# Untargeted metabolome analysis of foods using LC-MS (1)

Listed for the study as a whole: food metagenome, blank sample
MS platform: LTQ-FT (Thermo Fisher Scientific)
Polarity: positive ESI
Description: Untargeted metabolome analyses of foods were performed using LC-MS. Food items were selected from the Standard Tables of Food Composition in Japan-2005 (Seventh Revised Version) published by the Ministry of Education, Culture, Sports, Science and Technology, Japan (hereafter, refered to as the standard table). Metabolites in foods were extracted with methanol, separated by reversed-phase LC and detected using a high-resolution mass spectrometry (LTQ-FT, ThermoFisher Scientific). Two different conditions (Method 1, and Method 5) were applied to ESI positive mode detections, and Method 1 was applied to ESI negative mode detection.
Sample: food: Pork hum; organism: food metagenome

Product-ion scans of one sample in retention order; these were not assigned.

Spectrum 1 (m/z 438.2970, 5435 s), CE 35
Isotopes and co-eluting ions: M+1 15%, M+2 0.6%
420.3119 100
284.3420 29
395.2469 3

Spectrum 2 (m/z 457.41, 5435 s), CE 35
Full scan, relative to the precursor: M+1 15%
397.3149 100
398.3509 45
295.2170 36
296.0537 11
144.1106 3
138.1639 2

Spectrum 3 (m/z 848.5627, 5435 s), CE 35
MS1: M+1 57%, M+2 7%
690.4652 100
830.6101 80
730.5862 56
812.3008 51
794.8297 22
831.6719 21
406.9227 10
629.6142 7
441.2227 5
340.9232 4
417.1657 2

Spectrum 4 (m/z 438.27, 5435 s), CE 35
420.3790 100
284.3132 28
395.1908 3

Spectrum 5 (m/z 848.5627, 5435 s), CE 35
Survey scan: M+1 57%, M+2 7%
830.6165 100
831.5792 75
813.3609 44
730.4203 43
690.4026 31
691.5955 31
812.4544 29
731.4470 17
794.2051 16
713.1383 13
795.3890 13
512.5434 8
814.0591 7
832.5038 7

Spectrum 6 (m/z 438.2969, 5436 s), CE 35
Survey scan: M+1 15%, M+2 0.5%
420.3314 100
284.3997 29
266.3755 3
395.1693 2

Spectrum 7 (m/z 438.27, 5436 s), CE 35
420.3365 100
284.3556 28
266.3319 4
395.2129 3

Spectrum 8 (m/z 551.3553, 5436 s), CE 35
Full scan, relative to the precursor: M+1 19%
438.3905 100

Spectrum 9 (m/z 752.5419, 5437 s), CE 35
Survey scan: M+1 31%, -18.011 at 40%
709.5197 100
734.0909 82
468.4073 69
469.1422 42
744.4668 34
438.4363 27
708.2629 26
611.4785 21
420.7294 17
549.2811 13
284.1141 13
467.4708 11
391.2764 9
555.8417 7

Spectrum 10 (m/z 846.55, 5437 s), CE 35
828.4773 100
801.3985 60
509.9735 42
768.1871 21
520.5327 20
606.5415 19
438.3605 15
608.1395 12
800.3229 11
748.9999 7
421.1647 6

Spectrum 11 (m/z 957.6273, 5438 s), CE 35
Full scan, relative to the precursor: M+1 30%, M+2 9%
897.6382 100
934.0490 85
421.3950 30
286.1399 14

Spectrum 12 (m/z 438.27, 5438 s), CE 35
420.3042 100
284.3070 29
266.3037 5
395.2012 3

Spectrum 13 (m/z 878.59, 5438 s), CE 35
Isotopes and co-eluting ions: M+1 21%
860.6412 100
420.2326 71
719.7375 70
285.8823 67
446.8839 55
542.3962 50
440.2908 46
818.3543 42
437.9567 30
761.6895 30
720.7591 29
678.5085 19
441.2775 9

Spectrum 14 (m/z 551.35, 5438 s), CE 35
438.2976 100
492.4139 6
476.5418 2
272.0725 2

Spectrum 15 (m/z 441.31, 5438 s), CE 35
422.3206 100
423.3423 42
285.3306 8
420.3317 5

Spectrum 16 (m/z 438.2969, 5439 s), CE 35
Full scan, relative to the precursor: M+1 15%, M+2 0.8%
420.3237 100
421.3324 90
284.3388 28
285.3434 23
396.1395 2

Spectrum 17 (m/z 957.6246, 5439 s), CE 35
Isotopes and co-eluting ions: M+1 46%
939.6010 100
463.4446 82
736.3981 62
898.3240 36
785.8098 31
262.8690 30
553.9286 26

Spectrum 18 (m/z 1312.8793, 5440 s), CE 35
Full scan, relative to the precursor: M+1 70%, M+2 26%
1038.1277 100

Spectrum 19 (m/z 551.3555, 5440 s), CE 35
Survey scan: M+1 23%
438.2885 100

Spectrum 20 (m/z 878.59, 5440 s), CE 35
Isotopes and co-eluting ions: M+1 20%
664.7160 100
647.6684 60
860.9302 44
615.7628 38
861.7229 38
520.4809 37
421.8129 35
649.5574 34
565.7728 31
284.0578 30
741.5800 30
636.5031 27
379.8353 15

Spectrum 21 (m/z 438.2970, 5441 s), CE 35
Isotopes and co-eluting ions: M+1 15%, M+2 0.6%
420.3796 100
421.3621 62
284.3177 27
285.3419 17

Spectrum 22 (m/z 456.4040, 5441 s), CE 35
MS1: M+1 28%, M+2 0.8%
397.4181 100
295.1414 28

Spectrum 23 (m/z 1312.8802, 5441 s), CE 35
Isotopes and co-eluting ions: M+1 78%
609.0009 100
643.3898 66
1152.8364 53
1115.1436 19
413.9521 15
1220.4893 10

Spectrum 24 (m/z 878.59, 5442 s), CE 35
439.8718 100
622.3640 66
616.7440 60
395.2731 56
720.5901 55
438.5214 53
650.4786 25
860.4385 23
285.2021 21
462.2433 16
519.8900 11
487.0436 9

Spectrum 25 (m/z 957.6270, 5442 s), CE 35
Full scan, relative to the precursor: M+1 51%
498.5336 100
795.2788 76
870.9716 53
605.0338 32
660.7919 30
897.5567 30
939.0852 30
792.7441 29
827.7119 29
844.1870 23
855.9286 18

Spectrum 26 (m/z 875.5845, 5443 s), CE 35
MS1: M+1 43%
438.2913 100
420.2320 11
660.8018 2

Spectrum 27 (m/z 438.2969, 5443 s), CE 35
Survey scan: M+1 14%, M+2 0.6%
420.3695 100
421.2891 45
284.3237 26

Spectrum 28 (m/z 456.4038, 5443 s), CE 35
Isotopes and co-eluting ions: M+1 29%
397.3084 100
295.2408 26
277.0580 6
313.3373 3

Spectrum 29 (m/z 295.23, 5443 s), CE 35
277.2022 100

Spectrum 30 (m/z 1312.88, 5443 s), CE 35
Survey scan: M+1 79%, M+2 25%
1151.7523 100
984.9315 56
476.9487 44
863.4335 21
